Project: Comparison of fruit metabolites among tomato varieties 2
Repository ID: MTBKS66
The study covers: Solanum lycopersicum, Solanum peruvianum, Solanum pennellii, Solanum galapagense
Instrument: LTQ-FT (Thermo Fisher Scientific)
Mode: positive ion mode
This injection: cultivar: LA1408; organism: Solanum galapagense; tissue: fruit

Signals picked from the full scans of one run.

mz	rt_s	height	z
1164.611	1415	2.2e4	-
1164.832	1415	2.1e4	-
249.206	1416	3.1e4	-
266.233	1416	3.1e4	-
539.624	1416	1.9e4	-
377.042	1420	6.6e4	-
693.278	1420	5.0e4	-
378.040	1420	3.2e4	-
757.199	1422	6.4e4	-
489.139	1426	3.8e4	-
382.030	1426	1.7e4	-
540.604	1426	1.2e4	-
551.131	1427	4.4e4	1
1094.239	1427	1.6e4	-
142.098	1431	7.3e4	-
382.029	1431	1.3e4	-
195.088	1431	1.2e4	-
1101.731	1431	5.3e3	-
297.079	1432	3.3e4	-
541.281	1434	2.0e4	-
610.295	1434	8.7e3	-
266.233	1436	3.3e4	-
378.041	1438	2.8e4	-
810.379	1438	1.1e4	-
142.098	1440	5.6e4	-
235.182	1440	3.1e4	-
1139.651	1440	1.6e4	-
805.329	1440	1.6e4	-
473.144	1442	4.5e4	-
356.149	1442	4.5e4	-
309.998	1443	1.4e4	-
807.345	1445	2.0e4	-
324.207	1445	6.7e3	-
236.184	1447	5.6e4	-
610.273	1447	3.1e4	-
469.354	1447	2.2e4	-
1093.453	1447	8.0e3	-
235.182	1449	2.9e4	-
198.185	1449	1.4e4	-
377.041	1453	6.3e4	-
379.038	1455	6.2e4	-
378.039	1455	2.6e4	-
239.212	1455	2.0e4	-
1093.203	1455	1.0e4	-
143.101	1455	6.3e3	-
503.155	1459	3.8e4	-
163.133	1461	2.0e4	-
215.849	1461	1.0e4	-
359.746	1461	1.0e4	-
540.938	1461	9.1e3	-
470.357	1461	5.7e3	-
380.042	1462	7.6e3	-
269.812	1464	1.1e4	-
634.300	1466	7.9e4	1
378.039	1466	2.4e4	-
269.810	1466	1.1e4	-
236.114	1466	8.8e3	-
1101.661	1466	7.5e3	-
429.175	1468	5.1e4	-
634.288	1468	1.5e4	-
818.913	1468	1.3e4	-
1120.728	1468	8.1e3	-
294.264	1468	7.5e3	-
1103.701	1470	1.1e4	-
495.316	1472	7.1e4	-
379.038	1472	6.3e4	-
236.184	1472	5.4e4	-
493.301	1472	1.6e4	-
811.417	1474	8.3e4	-
359.750	1474	1.3e4	-
1102.665	1474	5.6e3	-
266.229	1474	4.8e3	-
142.097	1476	7.3e4	1
1134.604	1476	6.5e4	-
567.806	1476	3.2e4	-
539.612	1476	1.2e4	-
324.207	1476	1.0e4	-
810.846	1476	6.0e3	-
469.354	1478	2.5e4	-
371.170	1478	8.1e3	-
381.036	1480	2.2e4	-
810.877	1480	1.0e4	2
469.346	1480	6.5e3	-
249.206	1482	3.0e4	-
1154.574	1482	2.5e4	-
657.244	1484	3.5e4	-
437.238	1485	8.7e4	-
448.236	1485	3.1e4	-
610.212	1485	7.4e3	-
236.184	1487	5.2e4	-
391.284	1487	9.7e3	-
810.935	1487	9.4e3	-
142.097	1489	9.1e4	-
377.041	1489	6.3e4	1
1195.611	1489	3.3e4	-
308.001	1489	1.4e4	-
540.938	1490	9.1e3	-
224.186	1494	2.3e4	-
610.294	1494	1.1e4	-
195.088	1494	9.0e3	-
607.265	1494	6.8e3	-
142.098	1497	6.7e4	-
224.186	1497	6.4e4	-
207.159	1497	4.8e4	-
236.184	1497	4.4e4	-
235.183	1497	2.5e4	-
541.281	1497	2.1e4	-
381.036	1497	1.8e4	-
252.217	1499	4.7e4	-
382.029	1499	1.5e4	-
245.115	1501	1.6e4	-
238.201	1501	7.6e3	-
377.041	1503	6.1e4	-
509.289	1503	1.7e4	-
229.141	1503	1.4e4	-
581.306	1503	1.2e4	-
581.317	1504	8.8e4	1
540.604	1504	9.3e3	-
199.029	1504	7.0e3	-
249.206	1508	3.1e4	-
143.118	1510	1.3e4	-
807.850	1512	7.7e4	-
645.293	1512	5.4e4	-
380.028	1512	2.1e4	-
142.098	1513	7.1e4	-
417.212	1513	6.3e4	-
452.250	1513	2.4e4	-
1118.722	1515	2.9e4	-
1495.784	1515	1.1e4	-
610.211	1515	7.7e3	-
378.046	1515	5.9e3	-
266.233	1517	3.6e4	-
1028.506	1519	3.7e4	1
239.212	1519	1.5e4	-
540.938	1519	1.1e4	-
359.749	1521	1.3e4	-
539.611	1523	1.4e4	-
249.203	1523	4.6e3	-
1028.475	1525	8.5e3	-
540.612	1527	6.1e4	-
609.270	1529	7.5e4	-
236.184	1530	5.2e4	-
209.081	1530	2.3e4	-
810.875	1530	9.9e3	-
143.101	1532	7.4e3	-
609.291	1534	3.2e4	-
618.305	1534	3.1e4	-
198.185	1536	1.6e4	-
1101.663	1536	6.9e3	-
324.207	1536	6.8e3	-
250.209	1536	6.3e3	-
411.165	1538	1.0e5	-
469.353	1538	2.3e4	1
540.603	1538	1.3e4	-
236.114	1538	5.0e3	-
982.486	1540	4.2e4	-
457.155	1540	3.7e4	-
619.196	1540	3.4e4	-
284.127	1540	3.2e4	-
195.088	1542	1.3e4	-
235.127	1542	4.8e3	-
567.248	1546	4.3e4	-
266.232	1546	3.7e4	-
892.400	1546	3.5e4	1
285.131	1546	3.3e4	-
179.070	1548	1.7e4	-
1118.685	1548	5.7e3	-
811.378	1550	6.8e3	-
541.264	1551	6.6e4	-
523.253	1551	3.6e4	-
618.305	1551	3.5e4	-
539.610	1551	1.0e4	-
607.264	1551	7.9e3	-
489.269	1553	3.8e4	-
893.344	1553	2.8e4	-
1101.729	1553	6.1e3	-
249.206	1555	3.1e4	-
309.998	1555	1.3e4	-
380.036	1555	1.2e4	-
541.281	1561	2.4e4	-
381.035	1561	2.0e4	-
618.304	1563	6.3e4	-
236.184	1563	5.7e4	-
266.232	1563	3.5e4	-
376.042	1563	2.3e4	-
818.411	1563	1.7e4	-
269.809	1563	1.1e4	-
289.070	1567	7.5e4	-
661.286	1569	6.8e4	1
294.263	1569	7.3e3	-
378.045	1569	5.3e3	-
627.269	1570	8.6e4	1
689.170	1570	1.3e4	-
324.207	1570	8.5e3	-
922.411	1572	5.7e4	1
1119.724	1572	2.0e4	-
195.088	1572	7.4e3	-
142.097	1574	6.7e4	-
376.042	1574	2.4e4	-
811.436	1574	5.6e3	-
